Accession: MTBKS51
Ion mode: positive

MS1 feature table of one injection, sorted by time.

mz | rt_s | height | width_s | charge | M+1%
211.965 | 99 | 5.3e1 | 4 | - | -
130.052 | 101 | 1.2e2 | 13 | - | -
118.946 | 102 | 2.9e1 | 7 | - | -
186.957 | 105 | 3.6e1 | 7 | - | -
308.088 | 107 | 4.7e1 | 9 | - | -
184.980 | 109 | 3.6e1 | 4 | - | -
322.107 | 110 | 2.7e1 | 4 | - | -
130.969 | 110 | 7.5e1 | 26 | - | -
128.953 | 110 | 5.0e1 | 17 | - | -
482.101 | 111 | 3.0e1 | 5 | - | -
312.129 | 112 | 7.3e1 | 2 | - | -
123.050 | 112 | 3.0e1 | 3 | - | -
613.149 | 113 | 8.9e1 | 3 | 1 | 24
484.110 | 113 | 7.0e1 | 3 | - | -
136.078 | 113 | 6.1e1 | 4 | - | -
147.048 | 113 | 3.4e1 | 3 | - | -
183.089 | 113 | 3.1e1 | 3 | - | -
328.129 | 114 | 3.6e1 | 5 | - | -
166.075 | 115 | 5.4e1 | 5 | - | -
128.951 | 116 | 6.2e1 | 8 | - | -
111.026 | 116 | 2.7e1 | 5 | - | -
414.155 | 117 | 3.1e1 | 3 | - | -
102.016 | 118 | 3.5e1 | 12 | - | -
138.092 | 120 | 6.7e1 | 4 | - | -
176.038 | 120 | 3.7e1 | 5 | - | -
130.010 | 120 | 3.1e1 | 14 | - | -
187.057 | 120 | 6.3e1 | 4 | - | -
473.209 | 121 | 9.6e1 | 3 | 1 | 33
412.157 | 121 | 5.5e1 | 2 | - | -
186.961 | 121 | 5.4e1 | 28 | - | -
143.037 | 121 | 3.0e1 | 3 | - | -
148.055 | 122 | 8.2e1 | 3 | - | -
149.047 | 122 | 5.5e1 | 3 | - | -
116.071 | 122 | 1.1e2 | 3 | - | -
180.072 | 122 | 4.9e1 | 4 | - | -
392.108 | 124 | 5.3e1 | 3 | - | -
374.079 | 124 | 5.7e1 | 5 | - | -
102.129 | 125 | 4.1e1 | 3 | - | -
130.969 | 127 | 8.0e1 | 8 | 1 | 11
342.140 | 130 | 1.1e2 | 3 | - | -
